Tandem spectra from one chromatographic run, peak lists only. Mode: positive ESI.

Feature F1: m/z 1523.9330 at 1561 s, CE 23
150.9249   100.0
177.8505   82.1
241.1301   79.2
843.8325   95.2
1081.3699   83.3
1172.5260   93.8

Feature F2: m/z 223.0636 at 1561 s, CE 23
54.0633   13.3
57.9761   12.5
59.0498   11.2
67.0164   13.1
83.0222   13.5
96.9026   12.3
124.9021   12.7
147.8871   13.0
148.8248   14.6
151.0832   13.2
165.9214   11.7
178.0301   11.8
182.9399   13.5
186.2154   13.1
223.0636   100.0

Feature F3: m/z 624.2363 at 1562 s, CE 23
143.8451   46.9
156.9678   44.9
209.7566   41.1
221.0851   78.4
239.0949   51.3
295.1027   100.0
304.8179   45.3
350.3129   45.3

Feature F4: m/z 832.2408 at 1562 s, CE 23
163.8862   9.1
210.8788   10.0
238.1504   10.4
239.0955   14.9
281.0525   12.3
299.0623   29.5
355.0695   100.0
384.2875   9.4
415.0396   16.1
429.0886   18.3
457.3074   11.0
475.0154   10.6
531.9813   10.4
649.0726   9.9

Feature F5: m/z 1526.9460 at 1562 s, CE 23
157.1185   87.1
176.1019   81.0
178.8238   79.9
198.5558   77.9
222.9882   89.0
231.6217   85.7
262.4763   84.4
328.1122   93.4
385.3524   87.5
445.4323   80.9
549.1826   95.4
1093.2303   100.0

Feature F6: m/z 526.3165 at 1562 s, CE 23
62.0902   68.5
72.9702   55.2
148.8428   45.8
165.9458   54.2
202.0890   100.0
232.1545   53.7

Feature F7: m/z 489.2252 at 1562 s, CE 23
80.0656   7.3
127.0595   8.8
139.9452   7.1
201.2005   8.3
418.9953   11.5
446.3864   7.6
489.2249   100.0

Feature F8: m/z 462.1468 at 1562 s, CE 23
71.1039   100.0
101.9865   88.4
115.9883   85.6
185.9819   90.6
296.1687   94.8
395.7218   86.8
396.1610   84.1

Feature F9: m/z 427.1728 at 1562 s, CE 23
58.9322   22.2
61.9650   19.5
82.8909   20.5
84.9689   23.6
90.8821   22.1
213.7539   23.6
216.9454   19.3
313.2158   21.3
346.8288   30.1
427.1720   100.0

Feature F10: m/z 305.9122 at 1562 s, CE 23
80.9814   48.1
87.0412   55.0
202.0890   100.0
206.7850   46.2

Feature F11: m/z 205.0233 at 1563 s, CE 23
51.0178   8.1
82.0475   9.5
88.9783   10.2
117.0252   9.4
205.0234   100.0

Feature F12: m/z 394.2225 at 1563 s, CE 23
82.9994   73.2
88.9781   100.0
151.8137   72.5
185.0115   72.3

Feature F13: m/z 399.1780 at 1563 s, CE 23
86.0132   2.6
88.0117   2.9
101.0937   2.7
348.9483   2.6
353.8116   3.0
399.1776   100.0

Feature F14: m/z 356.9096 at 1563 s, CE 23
78.0971   48.0
110.0480   52.0
287.0072   100.0
342.0954   54.4

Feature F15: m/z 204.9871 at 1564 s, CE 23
79.8794   8.7
89.0670   8.9
192.9466   10.0
204.9869   100.0

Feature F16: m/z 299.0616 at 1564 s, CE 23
52.7554   49.1
55.4996   43.8
66.3049   46.9
84.6399   39.3
92.8210   47.1
102.4418   50.2
118.4584   50.5
142.1564   46.2
158.5998   53.5
160.3363   44.5
299.0616   100.0

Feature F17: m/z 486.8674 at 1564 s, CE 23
84.8970   91.5
95.0114   83.2
139.1738   87.6
471.9141   100.0

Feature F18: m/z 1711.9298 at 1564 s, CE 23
153.1588   82.5
174.2385   77.6
210.9181   89.6
247.6471   87.3
311.7638   100.0
328.9198   79.0
929.7814   96.9
1188.5197   95.1

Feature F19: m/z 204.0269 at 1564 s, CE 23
46.9952   13.1
87.0121   14.8
104.1055   18.9
115.0106   18.2
149.9699   13.0
152.8927   14.3
204.0266   100.0

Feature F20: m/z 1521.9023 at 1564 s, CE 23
231.4819   64.9
244.2513   64.8
352.3818   71.0
587.6970   74.7
667.8716   79.9
894.8901   76.3
1127.4253   100.0
1137.4283   85.9
1305.0819   76.2

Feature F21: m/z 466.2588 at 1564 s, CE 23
51.9655   55.5
86.1166   60.6
202.0658   100.0
202.0890   99.6
396.3937   51.1
401.0199   50.9

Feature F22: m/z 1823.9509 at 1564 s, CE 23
152.4454   75.2
153.0560   88.0
154.1082   87.6
177.5160   80.8
203.0706   71.7
329.8368   88.5
424.3711   92.4
478.4953   89.8
516.3916   83.0
972.9907   100.0
1530.3944   97.1

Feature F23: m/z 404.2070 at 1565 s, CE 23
88.9784   97.0
92.0846   83.3
114.1237   100.0
182.1161   95.3
202.8268   95.3
266.1733   91.2
294.0096   98.4

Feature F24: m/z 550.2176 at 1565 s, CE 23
118.0728   84.0
159.9551   90.0
186.0858   91.2
196.2002   82.5
223.0543   98.4
250.0295   89.2
380.2231   84.6
388.4662   100.0
434.5285   80.5

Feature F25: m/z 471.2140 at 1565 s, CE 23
67.0883   22.4
68.0115   24.7
122.9583   24.1
141.9289   24.2
154.1572   25.3
204.9936   23.0
205.1649   26.9
220.1969   24.0
229.2884   22.6
242.8892   29.3
295.0489   25.6
378.3577   28.5
471.2140   100.0

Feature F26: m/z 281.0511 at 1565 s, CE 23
53.0508   50.0
277.6937   44.6
281.0510   100.0

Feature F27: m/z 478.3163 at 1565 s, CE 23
65.0570   84.8
72.0459   82.7
78.9766   100.0
296.3623   95.6

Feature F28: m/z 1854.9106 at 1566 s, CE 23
158.4156   54.0
166.1268   52.7
202.0890   100.0
261.7919   57.6
360.8184   57.9
650.1641   53.1
1155.7504   67.5
1419.3927   59.9
1451.7550   62.3
1498.9968   68.4

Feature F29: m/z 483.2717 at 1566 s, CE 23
58.0901   73.5
84.9399   74.7
207.9642   82.8
242.9702   75.5
361.8273   82.2
380.7859   89.6
459.7112   100.0

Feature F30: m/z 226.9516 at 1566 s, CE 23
91.9071   63.5
179.1759   76.6
192.0325   78.7
202.0657   100.0

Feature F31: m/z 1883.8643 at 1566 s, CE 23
181.5452   81.5
181.9899   87.8
194.8493   100.0
296.9044   84.9
325.4649   93.8
333.4514   80.8
345.9486   80.7
568.2136   77.4
632.3239   88.5
1217.5669   97.3

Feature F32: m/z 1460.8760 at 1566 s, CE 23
163.0091   74.6
235.9583   77.3
283.2543   77.6
332.6944   84.7
451.5172   78.6
503.9387   92.9
895.9148   75.5
1289.0511   100.0

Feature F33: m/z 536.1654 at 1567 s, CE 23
63.0485   25.9
82.9536   25.2
90.9067   23.8
90.9103   21.7
103.8505   25.9
249.7600   21.7
250.7432   28.2
276.3115   28.9
281.0522   24.9
299.0616   100.0
340.1032   22.1
415.0366   55.7
484.6924   24.2
503.1067   47.5

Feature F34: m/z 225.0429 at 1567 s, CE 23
197.1467   40.2
200.9577   40.6
225.0426   100.0

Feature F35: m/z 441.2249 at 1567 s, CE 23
111.0016   4.7
257.8407   4.9
284.7832   4.4
434.7092   4.4
441.2251   100.0

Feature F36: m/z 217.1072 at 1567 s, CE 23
60.8950   25.0
62.9251   20.8
155.0702   29.2
188.1744   27.1
198.0878   22.3
202.0890   44.7
217.1061   100.0

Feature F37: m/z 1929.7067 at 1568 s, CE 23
173.7654   83.0
197.9259   90.4
267.6229   100.0
390.0141   83.9
512.7834   85.6
666.7698   96.3
768.0371   95.5
1035.2874   93.5
1425.7765   94.2

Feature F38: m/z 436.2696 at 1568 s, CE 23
66.2578   100.0
76.4509   81.7
96.5524   89.1
147.5162   87.7
170.7623   83.6
193.6463   90.8
218.6686   85.7
222.5552   88.6
369.4888   99.1
393.2288   89.4
424.1796   97.2

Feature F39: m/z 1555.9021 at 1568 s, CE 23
178.6103   95.9
202.5778   87.4
234.6959   82.0
252.3294   90.4
388.0771   99.4
496.0160   90.4
931.5750   91.7
1107.1422   100.0

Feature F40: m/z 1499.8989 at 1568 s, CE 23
285.7251   75.8
356.8062   70.4
367.2130   72.3
442.7222   73.4
1012.7036   100.0
1410.1494   80.9

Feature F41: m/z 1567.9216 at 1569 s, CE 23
207.1848   89.3
215.3149   83.0
240.9237   100.0
251.5302   83.3
277.5988   79.9
299.9970   85.4
300.6574   82.7
401.9603   89.4
422.0436   84.4
687.9319   91.1

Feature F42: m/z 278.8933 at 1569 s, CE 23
55.0188   77.3
227.7874   96.8
269.7177   100.0

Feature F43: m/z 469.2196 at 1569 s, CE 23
110.8822   25.8
124.0740   26.5
143.9474   29.7
208.1176   25.3
469.2207   100.0

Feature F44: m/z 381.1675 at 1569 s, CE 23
63.0776   6.3
171.9918   5.9
207.9279   6.1
381.1671   100.0

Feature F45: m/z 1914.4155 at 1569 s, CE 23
156.3748   81.2
298.4384   81.7
367.8721   80.2
462.9609   75.8
552.7709   71.8
555.9073   72.3
608.9409   70.3
1747.0648   73.9
1804.6976   100.0

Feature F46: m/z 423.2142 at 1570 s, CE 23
57.0315   9.0
161.8338   8.2
203.0692   8.5
313.0462   8.9
369.0768   9.7
423.2144   100.0

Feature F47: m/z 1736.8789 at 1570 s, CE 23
158.3997   85.8
258.8643   100.0
295.7151   97.9
532.0361   92.4

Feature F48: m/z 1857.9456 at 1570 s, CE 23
168.5980   49.9
187.8105   45.4
202.0887   100.0
259.6485   48.8
575.9789   49.0
587.8438   54.2
720.5951   52.1
1134.6382   51.7

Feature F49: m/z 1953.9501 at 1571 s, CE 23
177.6568   85.2
194.8765   85.7
278.7526   85.9
600.3520   91.8
1316.4219   100.0

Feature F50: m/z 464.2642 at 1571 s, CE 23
86.8720   100.0
86.9604   69.5
87.0726   81.8
93.9724   93.2
192.1300   69.6
200.7883   71.8
230.7648   78.5
231.1761   66.2
428.7633   78.0

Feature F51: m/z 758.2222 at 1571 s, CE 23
80.9481   6.2
104.8742   5.1
131.0848   4.9
149.0453   5.1
167.0554   12.2
208.8280   5.6
213.8122   4.9
217.8093   4.6
221.0845   12.9
225.0432   10.5
239.0949   26.5
281.0512   29.9
295.1026   6.2
299.0615   100.0
341.0186   14.7
355.0702   41.3
359.0286   27.2
415.0375   36.4
426.8404   5.0
429.0889   57.7
494.2125   5.2
503.1071   52.7
558.2836   4.9
668.9388   5.4
758.2259   7.5

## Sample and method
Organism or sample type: Homo sapiens
Acquired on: Thermo Orbitrap Exploris 240
Treatment: HCMV infection (TB40/E-GFP)
Material: cultured fibroblast cells
Time: 72 hours post infection
Strain: HFF-hTERT fibroblasts
Study: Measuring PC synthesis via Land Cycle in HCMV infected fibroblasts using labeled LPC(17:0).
